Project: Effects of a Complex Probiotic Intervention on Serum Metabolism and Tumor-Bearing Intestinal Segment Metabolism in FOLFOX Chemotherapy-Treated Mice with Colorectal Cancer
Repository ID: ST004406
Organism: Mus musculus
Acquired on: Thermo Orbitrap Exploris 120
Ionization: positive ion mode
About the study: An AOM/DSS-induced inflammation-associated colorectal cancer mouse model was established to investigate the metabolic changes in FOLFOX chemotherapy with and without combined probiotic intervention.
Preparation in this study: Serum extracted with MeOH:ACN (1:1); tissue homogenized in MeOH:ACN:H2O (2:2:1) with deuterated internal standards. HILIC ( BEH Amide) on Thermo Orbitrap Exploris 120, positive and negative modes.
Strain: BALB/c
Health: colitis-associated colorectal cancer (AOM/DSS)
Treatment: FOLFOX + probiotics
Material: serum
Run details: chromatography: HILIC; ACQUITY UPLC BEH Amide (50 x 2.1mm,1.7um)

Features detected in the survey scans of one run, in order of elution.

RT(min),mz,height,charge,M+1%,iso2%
1.55,793.620,3.2e5,-,-,-
1.55,819.638,2.9e5,-,-,-
1.55,909.408,1.7e5,-,-,-
1.55,846.596,1.2e5,-,-,-
1.56,89.738,2.1e6,-,-,-
1.56,90.410,1.8e6,-,-,-
1.56,829.619,6.8e5,1,46,-
1.56,827.603,4.7e5,1,72,-
1.56,843.576,2.3e5,-,-,-
1.56,285.036,8.6e4,-,-,-
1.56,714.028,8.6e4,-,-,-
1.57,89.514,1.9e6,-,-,-
1.57,835.666,1.2e6,1,54,22
1.57,356.262,4.3e5,1,28,-
1.57,806.723,1.5e5,-,-,-
1.58,271.092,5.9e5,-,-,-
1.58,1035.079,3.5e5,-,-,-
1.58,817.702,3.5e5,-,-,-
1.58,827.702,3.4e5,1,60,-
1.58,791.605,3.1e5,1,53,-
1.58,313.139,1.7e5,-,-,-
1.58,794.625,1.6e5,-,-,-
1.58,500.054,1.2e5,-,-,-
1.58,820.071,1.1e5,-,-,-
1.59,420.311,3.4e5,1,40,-
1.59,825.684,2.0e5,-,-,-
1.59,820.639,1.9e5,-,-,-
1.59,714.981,1.2e5,-,-,-
1.59,654.072,1.1e5,-,-,-
1.60,78.399,2.1e6,-,-,-
1.60,81.066,1.0e6,-,-,-
1.60,78.175,1.0e6,-,-,-
1.60,803.687,2.0e5,-,-,-
1.60,1118.578,1.3e5,-,-,-
1.60,852.643,1.1e5,-,-,-
1.62,102.128,2.8e6,-,-,-
1.62,78.511,9.5e5,-,-,-
1.62,813.784,3.1e5,1,50,-
1.62,90.633,2.5e5,-,-,-
1.62,980.743,1.1e5,-,-,-
1.62,391.284,1.0e5,-,-,-
1.63,705.524,2.8e5,-,-,-
1.63,812.596,2.2e5,-,-,-
1.63,819.739,1.9e5,-,-,-
1.63,90.055,1.3e5,-,-,-
1.63,999.745,1.3e5,-,-,-
1.63,88.021,9.2e4,-,-,-
1.64,78.175,3.1e6,-,-,-
1.64,1115.086,1.5e5,-,-,-
1.64,706.513,1.2e5,-,-,-
1.64,722.016,1.1e5,-,-,-
1.65,81.290,3.0e6,-,-,-
1.65,81.401,1.4e6,-,-,-
1.65,78.287,1.4e6,-,-,-
1.65,81.177,1.2e6,-,-,-
1.65,251.048,8.0e5,-,-,-
1.65,872.573,1.7e5,-,-,-
1.65,183.035,1.4e5,-,-,-
1.66,302.088,1.2e6,1,14,-
1.66,130.065,6.8e5,-,-,-
1.66,168.032,5.1e5,-,-,-
1.67,194.081,1.6e6,-,-,-
1.67,79.230,1.1e6,-,-,-
1.67,386.326,9.6e5,-,-,-
1.67,464.386,6.2e5,-,-,-
1.67,414.141,6.2e5,-,-,-
1.67,118.032,5.7e5,-,-,-
1.67,878.069,5.0e5,-,-,-
1.68,751.575,3.3e6,1,44,-
1.68,90.410,2.6e6,-,-,-
1.68,801.682,2.5e6,1,53,-
1.68,90.186,2.4e6,-,-,-
1.68,771.638,2.3e6,1,61,-
1.68,797.653,1.7e6,1,51,-
1.68,84.181,1.5e6,-,-,-
1.68,90.521,1.3e6,-,-,-
1.68,440.337,1.3e6,-,-,-
1.68,90.297,1.3e6,-,-,-
1.68,851.637,8.6e5,-,-,-
1.68,87.295,8.4e5,-,-,-
1.68,84.292,7.6e5,-,-,-
1.68,87.071,7.2e5,-,-,-
1.68,330.245,6.1e5,-,-,-
1.68,87.407,4.4e5,-,-,-
1.68,87.183,4.4e5,-,-,-
1.68,606.449,3.8e5,-,-,-
1.68,83.733,3.7e5,-,-,-
1.68,78.622,3.6e5,-,-,-
1.68,84.068,3.4e5,-,-,-
1.68,312.130,2.6e5,-,-,-
1.69,767.542,2.7e6,1,46,-
1.69,392.279,2.2e6,1,21,-
1.69,80.842,1.9e6,-,-,-
1.69,141.999,1.5e6,-,-,-
1.69,773.651,1.2e6,-,-,-
1.69,765.527,8.4e5,-,-,-
1.69,83.957,7.7e5,-,-,-
1.69,384.311,5.8e5,-,-,-
1.69,769.614,5.2e5,-,-,-
1.69,82.847,5.1e5,-,-,-
1.69,86.096,3.9e5,-,-,-
1.69,84.405,3.5e5,-,-,-
1.70,1066.852,1.4e6,-,-,-
1.70,358.295,1.1e6,-,-,-
1.70,298.114,9.3e5,-,-,-
1.70,827.660,8.3e5,-,-,-
1.70,126.066,5.1e5,-,-,-
1.70,439.324,3.5e5,-,-,-
1.71,81.513,1.6e6,-,-,-
1.71,741.590,8.2e5,-,-,-
1.71,79.844,7.5e5,-,-,-
1.71,649.524,7.2e5,-,-,-
1.71,436.354,6.6e5,-,-,-
1.71,82.623,4.4e5,-,-,-
1.71,158.012,3.5e5,-,-,-
1.71,328.230,3.5e5,-,-,-
1.73,81.288,2.1e6,-,-,-
1.73,736.566,1.6e6,-,-,-
1.73,1088.346,9.9e5,-,-,-
1.73,82.393,7.3e5,-,-,-
1.73,1079.352,6.5e5,-,-,-
1.73,179.346,5.1e5,-,-,-
1.73,182.903,4.8e5,-,-,-
1.74,703.401,2.2e6,-,-,-
1.74,79.733,1.7e6,-,-,-
1.74,80.618,7.3e5,-,-,-
1.74,75.060,6.5e5,-,-,-
1.74,176.146,6.5e5,-,-,-
1.75,714.562,2.2e6,-,-,-
1.75,596.345,1.1e6,-,-,-
1.75,155.174,6.2e5,-,-,-
1.76,1073.833,3.1e6,2,79,-
1.76,77.950,2.6e6,-,-,-
1.76,176.019,2.3e6,-,-,-
1.76,1065.850,2.2e6,2,110,-
1.76,371.264,1.9e6,-,-,-
1.76,699.540,1.4e6,-,-,-
1.76,801.539,1.0e6,-,-,-
1.76,356.279,8.2e5,-,-,-
1.76,175.891,7.9e5,-,-,-
1.76,175.641,4.9e5,-,-,-
1.76,176.142,4.6e5,-,-,-
1.77,78.510,2.0e6,-,-,-
1.77,175.896,1.4e6,-,-,-
1.77,82.393,9.3e5,-,-,-
1.78,739.511,2.7e6,1,41,-
1.78,704.449,1.9e6,-,-,-
1.78,1074.836,1.6e6,-,-,-
1.78,721.541,1.4e6,2,73,-
1.78,185.077,1.2e6,-,-,-
1.78,550.330,1.0e6,-,-,-
1.78,391.777,8.7e5,-,-,-
1.78,410.290,7.5e5,-,-,-
1.78,80.729,4.9e5,-,-,-
1.78,82.504,4.4e5,-,-,-
1.79,76.730,2.3e6,-,-,-
1.79,1135.667,2.2e6,-,-,-
1.79,724.547,1.9e6,-,-,-
1.79,508.376,1.5e6,-,-,-
1.79,80.618,1.0e6,-,-,-
1.79,634.481,9.9e5,-,-,-
1.79,366.263,8.5e5,-,-,-
1.80,1111.674,2.8e6,-,-,-
1.80,687.542,2.3e6,1,41,-
1.80,550.388,1.8e6,-,-,-
1.80,621.494,1.6e6,-,-,-
1.80,727.516,1.3e6,-,-,-
1.80,75.172,1.1e6,-,-,-
1.80,622.478,1.1e6,-,-,-
1.80,283.173,9.5e5,-,-,-
1.80,151.032,7.8e5,-,-,-
1.80,624.958,4.7e5,-,-,-
1.81,75.061,3.4e6,-,-,-
1.81,438.321,3.3e6,1,25,-
1.81,673.526,3.1e6,1,49,-
1.81,582.295,2.3e6,1,26,-
1.81,711.542,1.6e6,-,-,-
1.81,632.946,1.6e6,-,-,-
1.82,661.527,2.4e6,-,-,-
1.82,1131.827,1.6e6,1,68,-
1.82,494.360,1.4e6,-,-,-
1.82,697.524,1.0e6,-,-,-
1.82,713.497,9.2e5,-,-,-
1.82,116.527,7.8e5,-,-,-
1.82,630.445,6.6e5,-,-,-
1.82,83.060,5.9e5,-,-,-
1.82,171.149,5.9e5,-,-,-
1.82,565.328,5.2e5,-,-,-
1.82,182.012,4.8e5,-,-,-
1.84,342.264,3.4e6,1,17,-
1.84,831.693,1.7e6,1,59,-
1.84,1003.710,1.3e6,-,-,-
1.84,561.314,8.7e5,-,-,-
1.84,1129.811,8.3e5,-,-,-
1.84,1198.909,7.4e5,-,-,-
1.84,116.191,6.3e5,-,-,-
1.84,130.086,4.0e5,-,-,-
1.84,122.081,3.8e5,-,-,-
1.84,440.373,3.5e5,-,-,-
1.85,1031.700,1.5e6,1,55,-
